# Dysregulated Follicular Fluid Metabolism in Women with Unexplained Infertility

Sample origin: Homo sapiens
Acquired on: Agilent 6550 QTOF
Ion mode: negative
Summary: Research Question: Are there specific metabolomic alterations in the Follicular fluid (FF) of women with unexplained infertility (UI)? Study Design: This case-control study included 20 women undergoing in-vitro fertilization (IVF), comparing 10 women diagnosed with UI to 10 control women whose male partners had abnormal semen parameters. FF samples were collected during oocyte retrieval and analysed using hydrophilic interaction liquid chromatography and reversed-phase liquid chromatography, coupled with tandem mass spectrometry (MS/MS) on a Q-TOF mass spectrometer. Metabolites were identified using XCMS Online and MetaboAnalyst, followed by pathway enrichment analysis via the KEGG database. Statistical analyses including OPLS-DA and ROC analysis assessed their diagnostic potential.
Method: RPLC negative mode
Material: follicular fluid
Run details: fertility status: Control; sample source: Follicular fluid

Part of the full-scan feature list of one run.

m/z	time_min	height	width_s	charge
178.8312	5.08	4.9e2	29	-
405.1663	5.12	2.3e3	19	1
209.1506	5.12	2.2e3	17	-
253.1365	5.12	1.3e3	19	-
367.1054	5.12	1.1e3	18	-
330.9828	5.12	9.3e2	26	-
162.9980	5.12	6.7e2	20	-
209.8313	5.12	4.5e2	15	-
589.2251	5.12	4.0e2	41	-
731.8170	5.12	3.8e2	11	-
434.0036	5.15	7.3e2	17	-
386.1583	5.15	4.5e2	13	-
459.0006	5.15	4.3e2	18	-
168.9454	5.15	3.0e2	9	-
313.1134	5.19	1.7e3	25	-
210.9917	5.19	8.7e2	13	-
281.0595	5.19	7.4e2	11	-
340.9951	5.19	7.0e2	38	-
432.0090	5.19	6.3e2	18	-
344.9864	5.19	6.3e2	9	-
339.8940	5.19	5.9e2	10	-
551.9204	5.19	5.3e2	8	-
142.9472	5.19	5.3e2	10	-
400.9979	5.19	5.1e2	11	-
238.9898	5.19	5.0e2	28	-
378.9862	5.19	4.9e2	32	-
218.9869	5.19	4.6e2	16	-
507.2453	5.19	4.1e2	17	-
196.9814	5.19	3.7e2	12	-
161.0109	5.20	2.5e3	15	-
475.9820	5.20	1.7e3	13	-
497.9772	5.20	1.4e3	14	-
476.9912	5.20	7.8e2	27	-
162.0162	5.20	7.4e2	141	-
213.1463	5.20	6.1e2	18	-
270.9747	5.20	4.2e2	12	-
489.0069	5.20	3.5e2	10	-
491.9574	5.22	1.0e3	9	-
161.9865	5.22	9.7e2	10	-
177.8375	5.22	8.7e2	64	-
493.9600	5.22	8.6e2	14	-
422.9946	5.22	7.7e2	16	-
264.9859	5.22	7.0e2	12	-
457.0048	5.22	5.4e2	12	-
325.9131	5.22	5.1e2	12	-
290.9801	5.22	4.8e2	11	-
182.9882	5.22	4.3e2	19	-
143.8638	5.22	4.2e2	8	-
731.3091	5.22	3.9e2	11	-
117.9255	5.22	3.8e2	13	-
549.9210	5.22	3.7e2	6	-
499.9753	5.24	1.1e3	16	-
180.9874	5.24	9.6e2	42	-
167.0177	5.24	8.3e2	14	-
158.8930	5.24	6.2e2	19	-
372.9925	5.24	5.7e2	11	-
490.9567	5.24	4.3e2	6	-
501.9864	5.24	3.9e2	8	-
140.9145	5.24	3.8e2	17	-
164.9230	5.24	3.1e2	5	-
180.8535	5.24	3.1e2	11	-
187.8671	5.25	1.5e3	52	-
287.9510	5.25	1.0e3	17	-
443.0218	5.25	9.8e2	14	-
329.1189	5.25	6.8e2	19	-
192.8838	5.25	6.7e2	12	-
286.9885	5.25	6.4e2	8	-
156.9542	5.25	5.7e2	9	-
502.9996	5.25	5.2e2	26	-
420.9847	5.25	4.9e2	7	-
241.1439	5.25	4.1e2	9	-
409.1702	5.27	2.4e3	23	-
308.9947	5.27	8.0e2	38	-
368.9909	5.27	7.3e2	20	-
332.9896	5.27	7.1e2	17	-
148.8893	5.27	6.9e2	15	-
323.9147	5.27	6.5e2	12	-
433.0064	5.27	6.2e2	19	-
125.8710	5.27	5.9e2	57	-
178.0158	5.27	5.9e2	12	-
226.9904	5.27	5.8e2	30	-
366.9912	5.27	5.5e2	11	-
392.9872	5.27	5.1e2	13	-
511.9298	5.27	4.0e2	11	-
477.9896	5.29	2.7e3	23	1
387.1739	5.29	1.4e3	37	1
222.8447	5.29	7.6e2	32	-
242.1718	5.29	7.4e2	24	-
407.1602	5.29	7.2e2	24	-
220.9802	5.29	5.6e2	10	-
211.0190	5.29	4.1e2	8	-
176.8833	5.29	3.1e2	10	-
185.8705	5.32	2.6e3	108	-
141.8666	5.32	9.6e2	73	-
179.8360	5.32	8.3e2	21	-
240.9858	5.32	8.2e2	25	-
360.9966	5.32	6.8e2	9	-
363.1503	5.32	4.2e2	24	-
531.2851	5.32	4.2e2	8	-
141.8881	5.36	9.3e2	47	-
